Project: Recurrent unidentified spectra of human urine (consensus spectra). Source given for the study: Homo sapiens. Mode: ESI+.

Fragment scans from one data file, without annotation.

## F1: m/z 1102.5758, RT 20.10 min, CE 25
strong (>30%): 331.227 387.214
medium (5-30%): 332.230 271.206 349.237 313.216 272.209 199.021 141.018 347.221

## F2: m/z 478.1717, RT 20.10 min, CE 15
strong (>30%): 478.175 302.139 201.055
medium (5-30%): 302.176 419.193 266.248 284.259 249.185 285.206

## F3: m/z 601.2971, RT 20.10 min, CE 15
strong (>30%): 365.233 347.221
medium (5-30%): 425.208 61.040 299.138 442.115 368.340 521.610 442.911 368.168

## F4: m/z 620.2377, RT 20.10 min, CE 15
strong (>30%): 597.221 579.212
medium (5-30%): 549.200 519.189 615.235 114.066 489.176 507.190 567.211 542.483

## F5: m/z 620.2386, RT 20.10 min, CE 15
strong (>30%): 597.222 579.213
medium (5-30%): 549.201 519.190 507.191 615.233 567.214 489.181 114.066
weak (<5%): 620.239

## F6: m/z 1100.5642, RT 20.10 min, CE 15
strong (>30%): 331.227 543.281 349.238 365.233
medium (5-30%): 347.222 525.270 366.237 472.223 507.260 289.217

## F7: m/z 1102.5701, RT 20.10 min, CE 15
strong (>30%): 331.226 563.246 543.280 349.237 473.228 473.729 544.283 332.231
medium (5-30%): 387.213 545.284

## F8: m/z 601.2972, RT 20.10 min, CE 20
strong (>30%): 347.222 365.232 311.201
medium (5-30%): 329.212 426.098 61.040 114.066 371.259 425.307 455.181

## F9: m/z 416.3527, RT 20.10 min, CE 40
strong (>30%): 416.353

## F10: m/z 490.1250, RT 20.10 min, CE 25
strong (>30%): 270.103 314.234
medium (5-30%): 318.052 314.093 340.109 282.103 336.062 183.993 296.082 400.130

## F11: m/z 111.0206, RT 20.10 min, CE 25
strong (>30%): 88.005
medium (5-30%): 78.999 100.012 68.008 91.006 97.010 77.013
weak (<5%): 56.965 95.012 98.962

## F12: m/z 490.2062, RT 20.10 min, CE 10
strong (>30%): 490.206
medium (5-30%): 314.174

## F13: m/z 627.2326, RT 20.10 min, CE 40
strong (>30%): 423.205 441.214
medium (5-30%): 387.183 493.211 405.195 180.102 379.178 505.210 423.175 361.168

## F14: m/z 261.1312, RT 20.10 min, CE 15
strong (>30%): 261.131
weak (<5%): 243.139 243.175

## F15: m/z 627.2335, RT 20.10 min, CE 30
strong (>30%): 423.206 493.211
medium (5-30%): 441.218 465.218 405.197 599.240 521.207 477.218 581.226 451.198

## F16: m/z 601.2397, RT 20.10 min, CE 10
strong (>30%): 601.239
medium (5-30%): 425.207

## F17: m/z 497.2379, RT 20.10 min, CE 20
strong (>30%): 303.195 327.147 257.190 285.185 309.137
medium (5-30%): 321.167 497.236 304.198 321.110 321.204

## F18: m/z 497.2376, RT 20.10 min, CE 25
strong (>30%): 327.147 257.190 303.195 309.137 285.185
medium (5-30%): 227.143 239.179 497.236 321.167 328.151

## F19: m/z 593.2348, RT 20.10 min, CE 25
strong (>30%): 417.202 292.118
weak (<5%): 593.234 468.151

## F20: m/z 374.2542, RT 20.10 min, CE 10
strong (>30%): 374.254
weak (<5%): 356.152 338.269 339.181

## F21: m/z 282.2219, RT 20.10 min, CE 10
strong (>30%): 282.222

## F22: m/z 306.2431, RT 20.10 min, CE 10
strong (>30%): 306.243
medium (5-30%): 306.161
weak (<5%): 306.137

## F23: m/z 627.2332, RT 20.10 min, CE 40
strong (>30%): 423.206 441.217
medium (5-30%): 493.212 405.195 387.185 379.180 369.175 361.169 433.190 393.195

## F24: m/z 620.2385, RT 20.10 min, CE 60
strong (>30%): 409.190 391.179 373.169 144.981 427.200
medium (5-30%): 162.991 355.158 199.027 128.986 56.965

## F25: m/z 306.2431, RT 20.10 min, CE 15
strong (>30%): 306.243
weak (<5%): 214.180

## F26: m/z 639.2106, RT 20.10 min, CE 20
strong (>30%): 598.183 568.173 464.162
medium (5-30%): 452.162 580.172 550.162 494.173 478.142 476.160 434.151

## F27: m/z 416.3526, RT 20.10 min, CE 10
strong (>30%): 416.353

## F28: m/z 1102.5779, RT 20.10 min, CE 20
strong (>30%): 331.227 349.238 332.230
medium (5-30%): 271.206 387.214 289.216 350.241 473.732 473.229 563.247

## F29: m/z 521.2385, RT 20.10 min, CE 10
strong (>30%): 521.238 345.206

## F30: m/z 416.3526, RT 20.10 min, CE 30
strong (>30%): 416.353

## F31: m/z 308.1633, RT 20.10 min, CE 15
strong (>30%): 141.070
medium (5-30%): 308.164

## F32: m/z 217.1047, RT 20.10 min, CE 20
strong (>30%): 217.105

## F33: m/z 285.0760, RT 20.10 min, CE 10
strong (>30%): 285.076
medium (5-30%): 285.185
weak (<5%): 285.221 285.150 284.295

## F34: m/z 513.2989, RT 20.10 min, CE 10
strong (>30%): 513.299
weak (<5%): 338.232 303.195 114.065 338.163 319.226 285.184 301.215

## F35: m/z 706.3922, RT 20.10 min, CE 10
strong (>30%): 706.392
weak (<5%): 580.301

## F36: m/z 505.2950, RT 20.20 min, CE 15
strong (>30%): 505.295
weak (<5%): 329.102 329.211 329.174 464.195 264.132 293.211 487.228 311.223 482.205

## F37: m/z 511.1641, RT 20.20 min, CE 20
strong (>30%): 293.070 511.164
medium (5-30%): 275.059 316.086 311.081

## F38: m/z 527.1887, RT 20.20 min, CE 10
strong (>30%): 527.189
medium (5-30%): 351.252
weak (<5%): 350.240 351.214 332.185 352.255

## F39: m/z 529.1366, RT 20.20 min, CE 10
strong (>30%): 529.136 293.032 311.043
medium (5-30%): 352.256 334.246
weak (<5%): 334.058 353.102 351.254 353.259 488.160

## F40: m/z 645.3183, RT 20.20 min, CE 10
strong (>30%): 645.318
medium (5-30%): 532.231 178.227
weak (<5%): 373.274 182.118 114.066 305.186 451.343 376.252 515.302

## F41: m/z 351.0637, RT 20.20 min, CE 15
strong (>30%): 291.031
medium (5-30%): 309.042 333.242 333.204
weak (<5%): 315.195 351.064 332.058 269.047 292.034 315.232

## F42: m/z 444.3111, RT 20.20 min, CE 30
strong (>30%): 444.311
weak (<5%): 85.028

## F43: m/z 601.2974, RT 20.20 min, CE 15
strong (>30%): 365.233 347.222
medium (5-30%): 311.202 61.040 426.099 114.066
weak (<5%): 329.212 371.257 425.233 421.767

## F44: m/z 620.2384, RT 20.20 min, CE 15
strong (>30%): 597.222 579.212
medium (5-30%): 549.202 519.191 615.233 507.190 114.066 567.211 444.296
weak (<5%): 475.201

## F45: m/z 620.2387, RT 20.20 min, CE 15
strong (>30%): 597.223 579.212
medium (5-30%): 549.202 519.191 615.234 567.213 507.189 114.066 178.229 620.243

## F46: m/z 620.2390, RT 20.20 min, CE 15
strong (>30%): 597.223 579.211
medium (5-30%): 549.201 519.189 567.211 507.192 615.232 489.181 620.244
weak (<5%): 133.086

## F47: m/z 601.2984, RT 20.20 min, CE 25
strong (>30%): 347.223 365.233 311.201 329.212
medium (5-30%): 61.040 426.099 299.202 114.066 317.212 443.177

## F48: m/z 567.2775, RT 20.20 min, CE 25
strong (>30%): 567.277 391.244
medium (5-30%): 390.232 391.173 391.208
weak (<5%): 392.247 389.229 373.234 373.163 549.267

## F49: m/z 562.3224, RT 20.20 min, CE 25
strong (>30%): 386.289 562.321
medium (5-30%): 387.213 387.292 297.219 387.140 273.220 279.209 199.019 141.016

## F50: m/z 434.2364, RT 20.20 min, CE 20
strong (>30%): 259.079 314.220 259.131 223.169 418.213
medium (5-30%): 313.216 411.206 122.027 259.167 241.180

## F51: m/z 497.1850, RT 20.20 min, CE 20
strong (>30%): 275.059 293.070
medium (5-30%): 497.185 451.170
weak (<5%): 316.086 321.019 89.060 133.086 348.127 469.180

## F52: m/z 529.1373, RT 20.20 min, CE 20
strong (>30%): 311.043
medium (5-30%): 334.059 293.032 249.042
weak (<5%): 353.231 267.053 239.021 353.194 353.102 334.246

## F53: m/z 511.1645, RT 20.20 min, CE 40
strong (>30%): 293.070 275.060
medium (5-30%): 316.086 193.054
weak (<5%): 175.043 249.080 311.081 267.091 211.065 56.965

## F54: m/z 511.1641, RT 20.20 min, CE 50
strong (>30%): 293.070 193.053 275.059 56.965 175.043
medium (5-30%): 249.080 316.086 211.064 216.070 247.064

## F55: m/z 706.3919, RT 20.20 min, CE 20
strong (>30%): 706.392 414.213
medium (5-30%): 289.129
weak (<5%): 580.298 581.304 415.217 455.216 74.071 370.224 456.218

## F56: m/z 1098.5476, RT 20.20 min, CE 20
strong (>30%): 365.233 347.222
medium (5-30%): 329.211
weak (<5%): 652.432 311.201 818.909 351.999 505.411 927.653 752.071

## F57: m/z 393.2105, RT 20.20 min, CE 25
strong (>30%): 393.211
weak (<5%): 252.931 217.142 217.084 259.084 223.904 216.138 234.921 201.124 217.096

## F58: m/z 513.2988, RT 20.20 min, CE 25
strong (>30%): 513.299 333.206 85.028
medium (5-30%): 203.179 189.163 144.101 337.199 334.209 231.174 60.080

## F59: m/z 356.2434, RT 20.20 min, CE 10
strong (>30%): 356.243

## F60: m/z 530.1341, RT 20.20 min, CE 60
strong (>30%): 220.029
medium (5-30%): 202.019 194.013 248.024 193.016 218.013 230.024 243.045 239.021 200.003

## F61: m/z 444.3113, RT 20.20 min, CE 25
strong (>30%): 444.311

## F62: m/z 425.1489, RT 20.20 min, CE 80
strong (>30%): 56.965
medium (5-30%): 247.064
weak (<5%): 119.002 91.054 100.991 74.976 231.070 219.070 175.043 193.054

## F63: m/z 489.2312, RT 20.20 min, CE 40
strong (>30%): 313.198
medium (5-30%): 275.059 293.070 409.190 391.179 271.152 144.981
weak (<5%): 162.991 85.029 373.168

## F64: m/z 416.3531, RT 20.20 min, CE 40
strong (>30%): 416.353

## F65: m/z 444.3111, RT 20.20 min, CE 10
strong (>30%): 444.311

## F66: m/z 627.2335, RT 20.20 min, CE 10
strong (>30%): 627.234 599.237 581.229
medium (5-30%): 604.229
weak (<5%): 77.948 570.130 161.181 609.956 118.011 436.067

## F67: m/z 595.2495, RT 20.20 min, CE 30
strong (>30%): 180.099
medium (5-30%): 162.110 470.264 305.184
weak (<5%): 181.103 419.240 434.162 536.195 168.099 293.184

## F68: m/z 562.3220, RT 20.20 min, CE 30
strong (>30%): 386.289
medium (5-30%): 85.025 387.292 562.321 387.213 387.141 189.161 279.209 297.220 273.219

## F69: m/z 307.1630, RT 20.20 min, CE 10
strong (>30%): 307.163
weak (<5%): 289.180 290.136 279.013 271.170

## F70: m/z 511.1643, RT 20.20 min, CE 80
strong (>30%): 56.965
medium (5-30%): 247.064 193.054
weak (<5%): 265.075 249.080 219.070 175.043 231.070 275.059 293.070

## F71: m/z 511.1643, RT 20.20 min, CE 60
strong (>30%): 56.965 193.054 175.043 293.070
medium (5-30%): 275.059 249.080 247.064 211.064 265.075 216.070

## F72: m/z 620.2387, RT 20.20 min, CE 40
strong (>30%): 409.190 461.185 391.180 479.196 433.190 451.201
medium (5-30%): 427.202 445.191 419.175 463.201

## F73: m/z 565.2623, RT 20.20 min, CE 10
strong (>30%): 565.262
medium (5-30%): 389.230

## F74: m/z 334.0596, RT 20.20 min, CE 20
strong (>30%): 293.032 249.042 311.043 239.022
medium (5-30%): 247.027 249.019 267.053 221.011 294.030
weak (<5%): 293.070

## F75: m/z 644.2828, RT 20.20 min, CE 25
strong (>30%): 176.071 180.102 293.187 352.103
medium (5-30%): 305.187 168.102
weak (<5%): 301.155 275.176 468.248 114.066

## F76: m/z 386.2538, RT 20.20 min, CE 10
strong (>30%): 386.254

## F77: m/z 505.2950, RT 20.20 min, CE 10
strong (>30%): 505.295
weak (<5%): 464.194 329.211 329.175 264.131 482.206 311.221

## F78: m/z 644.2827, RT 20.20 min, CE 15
strong (>30%): 305.187 176.071 293.186 180.102 352.103 468.250
weak (<5%): 644.279 531.226

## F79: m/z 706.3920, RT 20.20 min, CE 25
strong (>30%): 414.213 706.392 289.129
medium (5-30%): 370.223 74.071 415.216 372.203 581.305 383.160 244.133

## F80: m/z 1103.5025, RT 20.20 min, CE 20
strong (>30%): 563.246 387.214
medium (5-30%): 199.021
weak (<5%): 428.241

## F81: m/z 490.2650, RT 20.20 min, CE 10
strong (>30%): 490.265
weak (<5%): 314.233

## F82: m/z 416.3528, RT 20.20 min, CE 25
strong (>30%): 416.353

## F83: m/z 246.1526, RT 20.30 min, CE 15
strong (>30%): 201.095 229.126 109.102 151.112 133.102
medium (5-30%): 183.084 141.074 169.123 107.086 145.032

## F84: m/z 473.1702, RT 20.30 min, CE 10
strong (>30%): 473.170
medium (5-30%): 432.169 384.709 438.185
weak (<5%): 315.150 347.222 463.720 348.225 455.145 450.179

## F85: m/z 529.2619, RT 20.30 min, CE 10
strong (>30%): 529.261
medium (5-30%): 352.255
weak (<5%): 355.075 353.228 465.106 351.251 354.073 510.269 336.106 83.082

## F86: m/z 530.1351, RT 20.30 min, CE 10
strong (>30%): 530.136 294.030
medium (5-30%): 312.042 293.032 507.190
weak (<5%): 489.182 311.043 337.238 411.910 249.756

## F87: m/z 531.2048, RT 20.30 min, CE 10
strong (>30%): 531.204
medium (5-30%): 356.279
weak (<5%): 491.140 375.053 319.190 507.226

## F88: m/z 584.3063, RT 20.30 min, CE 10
strong (>30%): 365.232 584.305
medium (5-30%): 347.221 541.263 114.066 165.091
weak (<5%): 471.248 329.211 408.276 365.205

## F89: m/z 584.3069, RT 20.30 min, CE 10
strong (>30%): 365.232 584.306
medium (5-30%): 347.221 541.263
weak (<5%): 178.226 390.300 365.205 408.273 481.363 319.978

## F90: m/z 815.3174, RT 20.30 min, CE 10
strong (>30%): 639.285 451.092 815.317
medium (5-30%): 293.071 275.059 274.144 275.148 609.274 335.973
weak (<5%): 92.091

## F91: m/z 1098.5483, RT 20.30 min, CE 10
strong (>30%): 541.265 365.233
medium (5-30%): 558.292 347.222
weak (<5%): 527.027 1028.624 420.133 722.920 132.841 1021.953

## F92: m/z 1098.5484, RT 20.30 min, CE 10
strong (>30%): 541.264 365.232
medium (5-30%): 558.291 347.222 178.224
weak (<5%): 292.876 306.225 585.028 1057.606 428.455

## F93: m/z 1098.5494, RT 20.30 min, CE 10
strong (>30%): 541.265 365.233
medium (5-30%): 558.290 347.222
weak (<5%): 234.898 736.383 56.975 1060.765 443.028 472.668

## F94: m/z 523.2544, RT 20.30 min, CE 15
strong (>30%): 348.217
medium (5-30%): 289.036
weak (<5%): 347.221 330.214 366.094 351.841 208.779 437.185 202.987 192.092

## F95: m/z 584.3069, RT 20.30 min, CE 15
strong (>30%): 365.232 347.222
medium (5-30%): 584.307 114.066 408.273 329.211 372.290 390.265
weak (<5%): 541.266 390.301

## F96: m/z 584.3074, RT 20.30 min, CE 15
strong (>30%): 365.233 347.223
medium (5-30%): 584.308 114.067 329.212 408.277 372.291
weak (<5%): 310.203 390.265 165.092

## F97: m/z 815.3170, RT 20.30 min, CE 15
strong (>30%): 293.070 275.060 639.286 451.092
medium (5-30%): 609.274 579.264 361.061 335.080 274.144 391.070

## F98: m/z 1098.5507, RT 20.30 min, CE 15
strong (>30%): 365.233
medium (5-30%): 347.222 541.266
weak (<5%): 329.211 558.222 244.949 572.615 312.147 290.918 536.029

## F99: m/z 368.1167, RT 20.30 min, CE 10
strong (>30%): 368.117
medium (5-30%): 288.160

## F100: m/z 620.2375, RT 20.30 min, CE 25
strong (>30%): 507.189 549.200 597.220 567.211 519.189 579.211 479.194 451.199
medium (5-30%): 491.194 444.272

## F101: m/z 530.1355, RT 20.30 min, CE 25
strong (>30%): 312.041 294.030 335.057
medium (5-30%): 311.043 268.051
weak (<5%): 334.059 249.042 250.044 291.067 326.057

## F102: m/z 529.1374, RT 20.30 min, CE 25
strong (>30%): 293.032 311.043 249.042
medium (5-30%): 353.195 353.102 353.231 239.021 353.137
weak (<5%): 334.059 267.053

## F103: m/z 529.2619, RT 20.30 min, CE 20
strong (>30%): 353.229 529.262
medium (5-30%): 352.255 353.194 354.232 351.252 141.016 465.107 159.026 352.216

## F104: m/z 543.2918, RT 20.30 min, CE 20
strong (>30%): 367.152
medium (5-30%): 271.206 367.248 61.040 349.145 289.216 367.283 367.121 253.195 367.209

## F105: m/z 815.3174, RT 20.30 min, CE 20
strong (>30%): 293.070
medium (5-30%): 316.086 639.285 451.092 275.060 609.274 311.081
weak (<5%): 579.263 361.060 335.081

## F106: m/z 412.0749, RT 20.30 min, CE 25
strong (>30%): 412.075 350.128 332.118
weak (<5%): 236.107 348.113 236.129 368.139 373.145 382.839 227.007

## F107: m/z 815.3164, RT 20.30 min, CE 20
strong (>30%): 293.070 275.059
medium (5-30%): 639.284 609.274 451.091 579.263 316.086 361.060 335.080
weak (<5%): 391.070

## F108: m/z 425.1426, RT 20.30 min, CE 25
strong (>30%): 249.110
medium (5-30%): 249.147 267.055 425.143
weak (<5%): 249.077 285.065 383.887 79.063 323.302 89.075

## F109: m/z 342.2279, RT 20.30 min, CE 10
strong (>30%): 342.228
weak (<5%): 319.122 301.111

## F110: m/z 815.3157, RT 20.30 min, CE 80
strong (>30%): 56.965
medium (5-30%): 199.027 247.064 144.981 193.054 128.986 265.109 84.960 162.991 175.043

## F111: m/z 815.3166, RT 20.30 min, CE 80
strong (>30%): 56.965
medium (5-30%): 247.064 144.981 193.054 199.027 175.043 162.992 181.017 84.960 249.080

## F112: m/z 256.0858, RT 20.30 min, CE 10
strong (>30%): 256.086
medium (5-30%): 239.149 191.107 219.102
weak (<5%): 167.086 192.111 133.086 232.997 233.085 220.106

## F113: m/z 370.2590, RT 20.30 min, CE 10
strong (>30%): 370.259
weak (<5%): 288.160

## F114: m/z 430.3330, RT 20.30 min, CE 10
strong (>30%): 430.332
weak (<5%): 389.127 412.285 237.149 237.112 219.138 389.222 255.124 201.164 254.145

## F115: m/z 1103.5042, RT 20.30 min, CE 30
strong (>30%): 387.214
medium (5-30%): 199.021 563.247
weak (<5%): 1053.383 310.141 288.159 428.241 134.046 937.652 822.567

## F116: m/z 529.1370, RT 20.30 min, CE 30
strong (>30%): 293.032 249.042 239.022 311.043
medium (5-30%): 353.194 353.102 247.027 249.020 353.231 221.012

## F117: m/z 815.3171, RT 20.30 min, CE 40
strong (>30%): 275.060 293.070
medium (5-30%): 409.190 193.054 391.180 461.185 316.086 175.043
weak (<5%): 479.196 427.201

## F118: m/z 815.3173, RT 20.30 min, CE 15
strong (>30%): 275.060 293.070 639.285 451.092
medium (5-30%): 609.274 579.263 335.081 361.060 274.144 815.317
